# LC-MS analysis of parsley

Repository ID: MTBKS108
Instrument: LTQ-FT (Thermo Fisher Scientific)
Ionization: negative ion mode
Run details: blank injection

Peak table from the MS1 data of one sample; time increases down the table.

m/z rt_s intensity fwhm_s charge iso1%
745.5482 6045 2.0e3 12 - -
713.4855 6045 2.0e3 50 - -
313.2388 6045 1.7e3 54 - -
597.4375 6047 4.1e3 201 - -
425.0159 6047 3.3e3 20 - -
411.3119 6047 2.9e3 70 - -
611.9568 6047 2.4e3 12 - -
448.2636 6047 2.0e3 35 - -
483.4000 6047 1.7e3 12 - -
455.3382 6047 1.7e3 27 - -
467.2066 6047 1.4e3 27 - -
430.2165 6050 2.6e3 20 - -
448.5433 6050 2.5e3 59 - -
747.8728 6050 2.4e3 15 - -
481.2293 6050 2.0e3 32 - -
469.3540 6052 3.9e3 100 - -
451.3433 6052 3.6e3 52 - -
485.3850 6052 3.3e3 12 - -
599.4168 6052 3.2e3 50 - -
497.3851 6052 3.1e3 47 - -
569.4063 6052 3.1e3 51 - -
840.1533 6052 2.9e3 125 - -
574.3285 6052 2.8e3 25 - -
719.6560 6052 2.6e3 30 - -
551.4688 6052 2.4e3 52 - -
571.3496 6052 2.3e3 51 - -
281.0705 6052 2.1e3 15 - -
422.7984 6052 2.0e3 12 - -
311.2232 6052 1.8e3 12 - -
330.9801 6052 1.7e3 20 - -
409.2811 6055 4.0e3 30 - -
731.4500 6055 4.0e3 58 - -
502.2978 6055 3.9e3 22 - -
593.5157 6055 3.2e3 285 - -
641.4278 6055 3.1e3 55 - -
527.3961 6055 2.9e3 138 - -
787.4473 6055 2.8e3 78 - -
644.9607 6055 2.7e3 71 - -
613.4326 6055 2.6e3 98 - -
567.3893 6055 2.3e3 12 - -
541.2512 6055 2.3e3 32 - -
394.6621 6055 2.1e3 30 - -
341.2338 6055 1.8e3 42 - -
595.4585 6055 1.7e3 32 - -
285.2075 6057 3.8e3 22 - -
611.4528 6057 3.3e3 20 - -
516.2360 6057 2.7e3 56 - -
567.3023 6057 2.6e3 57 - -
516.7312 6057 2.5e3 67 - -
441.3227 6057 2.5e3 35 - -
515.8667 6057 2.4e3 60 - -
441.3588 6057 2.3e3 52 - -
391.1977 6057 2.1e3 17 - -
407.1932 6057 1.5e3 17 - -
581.4067 6059 2.8e3 63 - -
876.9532 6059 2.6e3 60 - -
613.6957 6059 2.5e3 22 - -
858.9628 6059 2.4e3 37 - -
837.2201 6059 2.3e3 58 - -
425.0116 6062 3.8e3 30 - -
518.0944 6062 3.7e3 300 - -
394.6553 6062 3.6e3 45 - -
519.9651 6062 2.3e3 94 - -
958.4131 6062 2.2e3 20 - -
681.5305 6062 1.9e3 32 - -
991.8304 6064 4.2e3 27 - -
611.6106 6064 3.7e3 226 - -
595.4225 6064 3.2e3 60 - -
1129.4175 6064 2.8e3 42 - -
311.1689 6064 2.6e3 71 - -
220.7846 6064 2.5e3 20 - -
625.4325 6064 2.2e3 30 - -
735.6130 6064 2.2e3 27 - -
980.9390 6064 2.0e3 15 - -
649.6153 6064 1.8e3 27 - -
507.4789 6067 3.2e3 22 - -
745.5502 6067 2.3e3 32 - -
437.3641 6067 2.2e3 27 - -
785.4520 6067 2.2e3 27 - -
502.2728 6069 3.8e3 57 - -
519.7151 6069 3.6e3 298 - -
526.1776 6069 3.5e3 17 - -
441.2822 6069 2.5e3 47 - -
521.2603 6069 2.4e3 50 - -
583.3535 6069 2.4e3 59 - -
611.4170 6069 2.2e3 109 - -
583.2975 6069 2.0e3 22 - -
430.2164 6072 2.7e3 20 - -
581.5159 6072 2.5e3 45 - -
1081.7670 6072 2.2e3 32 - -
614.0447 6072 1.8e3 12 - -
471.3694 6072 1.8e3 30 - -
301.1297 6072 1.7e3 20 - -
517.2262 6074 3.3e3 190 - -
441.2632 6074 2.8e3 112 - -
403.1980 6074 2.3e3 32 - -
345.1557 6074 2.3e3 73 - -
481.9969 6074 2.0e3 60 - -
836.4778 6077 2.2e3 47 - -
841.4614 6077 1.9e3 25 - -
